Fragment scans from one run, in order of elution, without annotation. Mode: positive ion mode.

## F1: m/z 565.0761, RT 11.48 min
strong (>30%): 371.0515
medium (5-30%): 195.0359 310.9949 329.0043 565.0789
weak (<5%): 116.9687 134.9784 161.0325 268.9487 353.0386

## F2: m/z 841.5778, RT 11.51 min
strong (>30%): 217.0173 647.5538 841.5880
weak (<5%): 259.0627 783.5763

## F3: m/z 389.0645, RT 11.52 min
strong (>30%): 195.0358
medium (5-30%): 116.9682 371.0523 389.0617
weak (<5%): 134.9780 152.9892 329.0004

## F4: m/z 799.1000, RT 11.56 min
strong (>30%): 217.0177 411.0457 605.0723
medium (5-30%): 799.0975
weak (<5%): 393.0352 587.0607

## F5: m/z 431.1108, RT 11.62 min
strong (>30%): 195.0362 237.0830
medium (5-30%): 116.9680 431.1111
weak (<5%): 134.9786

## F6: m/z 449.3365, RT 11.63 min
strong (>30%): 59.0628 449.3381
medium (5-30%): 116.9665 195.0362 196.0405 238.9974 368.3441 387.0846 388.9647
weak (<5%): 217.0280 254.9710 255.1110 255.1959 284.9901 361.0344 389.1588 405.0283 406.9564

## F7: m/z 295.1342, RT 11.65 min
strong (>30%): 116.9683 195.0362 237.0834
medium (5-30%): 134.9783
weak (<5%): 59.0635 88.9375 114.9525 152.9882 295.1378

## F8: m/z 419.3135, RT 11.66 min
strong (>30%): 149.0234 195.0366 314.9845 419.3091
medium (5-30%): 57.0713 71.0871 85.1041 116.9719 127.1483 232.9789 238.9967 275.1601 275.1788 293.1749 337.1426 337.2213 339.2872 340.9425

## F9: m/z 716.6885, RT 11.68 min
strong (>30%): 716.6846
medium (5-30%): 59.0625 647.5464 647.5741 648.5609
weak (<5%): 341.2999 369.3521 570.9775 575.5088 620.9208 627.2812 675.5836 681.4833 681.6110 699.4235 699.5062 699.5485 699.5859

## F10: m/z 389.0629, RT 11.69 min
strong (>30%): 195.0367
medium (5-30%): 116.9685 371.0547 389.0658
weak (<5%): 134.9790 152.9889 329.0099

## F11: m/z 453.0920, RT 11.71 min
strong (>30%): 259.0635
medium (5-30%): 217.0172 453.0912
weak (<5%): 156.9619 217.1046 258.2487 277.0784 392.8879

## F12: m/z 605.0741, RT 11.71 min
strong (>30%): 217.0177 411.0457
medium (5-30%): 605.0712
weak (<5%): 393.0336 587.0512

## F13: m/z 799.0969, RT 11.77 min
strong (>30%): 217.0181 411.0461 605.0716
medium (5-30%): 799.1012
weak (<5%): 393.0358 587.0641

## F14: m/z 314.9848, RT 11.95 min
strong (>30%): 59.0628 116.9692 149.0587 227.0286 232.9901 254.9752 254.9987 255.0480 256.9647
medium (5-30%): 62.9842 91.0547 105.0326 120.9854 128.9504 151.0325 194.9577 284.9601 298.1914

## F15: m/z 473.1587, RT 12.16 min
strong (>30%): 195.0354 237.0825
medium (5-30%): 116.9674 279.0920 473.1579
weak (<5%): 59.0650 114.9508 134.9771 152.9902 217.0245 259.0639 265.9673 279.1540 412.9603 412.9769 413.2622 414.2714

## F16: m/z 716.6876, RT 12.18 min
strong (>30%): 716.6888
medium (5-30%): 59.0625 647.5717 648.5576
weak (<5%): 195.0351 356.9678 369.3490 397.0011 575.4951 601.5176 627.2551 627.2680 631.3420 631.5857 647.5474 681.4858 699.4139 699.5912

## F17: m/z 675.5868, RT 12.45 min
strong (>30%): 640.6251
medium (5-30%): 360.3510 675.5853
weak (<5%): 658.6371

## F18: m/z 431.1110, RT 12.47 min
strong (>30%): 195.0360 237.0826
medium (5-30%): 116.9683 431.1089
weak (<5%): 134.9778 152.9874

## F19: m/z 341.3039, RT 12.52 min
strong (>30%): 259.0643 341.3044
medium (5-30%): 152.0621 171.0547 229.0399
weak (<5%): 57.0738 59.0632 91.0534 123.1196 153.0662 165.0704 167.0851 215.0233 217.0164 228.0921 247.0518 265.0627 285.2711

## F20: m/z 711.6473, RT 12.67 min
strong (>30%): 711.6521
medium (5-30%): 59.0628
weak (<5%): 217.0197

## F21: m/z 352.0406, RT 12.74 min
strong (>30%): 232.9825 293.0039
medium (5-30%): 59.0630 146.8727 148.8889 195.0364 250.9930 292.0187 311.0150 352.0396
weak (<5%): 104.9926 184.9870 190.9341 237.0842 266.9771 269.9993 291.9576 335.2816

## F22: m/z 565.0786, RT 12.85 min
strong (>30%): 371.0529
medium (5-30%): 195.0358 329.0076 565.0826
weak (<5%): 116.9689 268.9485 310.9956 353.0422

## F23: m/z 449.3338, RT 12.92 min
strong (>30%): 59.0627 449.3386
medium (5-30%): 195.0348
weak (<5%): 116.9701 196.0387 197.0414 217.0152 238.9986 253.0858 254.0893 254.9739 255.0941 255.1212 345.0139 361.0368 368.3413 388.9698 388.9850

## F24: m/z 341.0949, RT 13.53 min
strong (>30%): 259.0642 341.0980
weak (<5%): 59.0624 91.0550 146.0583 151.9700 152.0628 165.0698 166.0743 171.0564 215.0279 217.0164 228.0903 229.0402 247.0522 265.0619 280.9477 314.1033

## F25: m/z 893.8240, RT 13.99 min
strong (>30%): 893.8202
medium (5-30%): 59.0629 268.9992 808.5756 828.6630 858.7124
weak (<5%): 186.9961 269.2114 647.5547 648.5577 699.4904 745.5334 749.4937 831.4988 833.4758 833.5430 846.6576 876.7132

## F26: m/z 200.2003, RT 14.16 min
strong (>30%): 98.9762 200.2006
medium (5-30%): 54.9884 114.0919 140.0022 158.9960 159.0339
weak (<5%): 56.9670 71.0873 71.9536 72.0470 86.0983 116.9859 141.0607 158.0111 158.1541 177.0061 177.0433

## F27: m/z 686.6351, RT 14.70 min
strong (>30%): 686.6327
medium (5-30%): 59.0629 607.5564
weak (<5%): 60.0671 238.9970 523.4755 608.5636 620.5241 626.2838 626.3085

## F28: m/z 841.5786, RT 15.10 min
strong (>30%): 217.0177 647.5540 841.5820
weak (<5%): 453.0945

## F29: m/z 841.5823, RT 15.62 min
strong (>30%): 217.0184 647.5563 841.5824
weak (<5%): 411.0477 781.5132

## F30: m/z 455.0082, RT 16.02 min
strong (>30%): 239.0000 261.1106 455.0101
medium (5-30%): 217.0188 232.9825 259.0642 260.0690 261.0706 290.9458 335.0476 394.9779
weak (<5%): 128.9560 334.9764 369.9799 395.0713 395.1086 396.9875 414.2687

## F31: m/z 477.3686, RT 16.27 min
strong (>30%): 59.0631 477.3697
medium (5-30%): 195.0366 217.0187 226.9878 241.1003 269.0340 283.2223 416.9802 417.0591 417.1621 460.2796
weak (<5%): 223.0270 232.9782 283.1322 372.9485 416.9325 417.0385

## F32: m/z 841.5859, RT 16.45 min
strong (>30%): 217.0173 647.5553 841.5823
weak (<5%): 453.0871

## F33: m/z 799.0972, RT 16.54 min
strong (>30%): 217.0175 411.0457 605.0720
medium (5-30%): 799.0979
weak (<5%): 393.0358 587.0558

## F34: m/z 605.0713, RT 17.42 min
strong (>30%): 217.0180 411.0455
medium (5-30%): 605.0728
weak (<5%): 393.0442 500.9931 561.0354 587.0699

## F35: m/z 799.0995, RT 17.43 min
strong (>30%): 217.0174 411.0463
medium (5-30%): 605.0726 799.1010
weak (<5%): 393.0322 587.0596

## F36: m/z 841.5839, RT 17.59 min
strong (>30%): 217.0180 647.5538 841.5799
weak (<5%): 259.0693 453.0869 647.4643 680.6273 737.4450 781.4118 783.6100 799.4935 838.9050

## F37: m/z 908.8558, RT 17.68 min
strong (>30%): 607.5623 908.8563
weak (<5%): 635.6058 647.5594

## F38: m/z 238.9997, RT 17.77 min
strong (>30%): 238.9995
medium (5-30%): 105.0342 116.9680 163.0752 180.9789 197.0410
weak (<5%): 59.0519 77.0406 80.9489 98.9762 100.9748 117.9713 118.9750 152.8893 160.9989 178.9846 196.0390 196.9531

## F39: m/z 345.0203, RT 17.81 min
strong (>30%): 104.9933 262.9810
medium (5-30%): 180.9829 181.0146 199.0221 263.0199 328.0816 345.0228
weak (<5%): 59.0632 138.9702 153.0645 204.9765 215.0209 220.9721 225.0044 240.9355 284.9565 285.0757

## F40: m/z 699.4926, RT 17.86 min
strong (>30%): 699.4875
medium (5-30%): 579.5292 601.5115

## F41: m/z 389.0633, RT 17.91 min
strong (>30%): 195.0359
medium (5-30%): 116.9682 371.0532 389.0638
weak (<5%): 134.9783 152.9891 329.0066

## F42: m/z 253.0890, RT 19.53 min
strong (>30%): 59.0630 116.9681 195.0354
medium (5-30%): 134.9788 253.0878
weak (<5%): 88.9376 114.9521 152.9886

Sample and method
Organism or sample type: Homo sapiens
Clinical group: healthy control
Method: positive mode QTOF
Material: fasted plasma
Title: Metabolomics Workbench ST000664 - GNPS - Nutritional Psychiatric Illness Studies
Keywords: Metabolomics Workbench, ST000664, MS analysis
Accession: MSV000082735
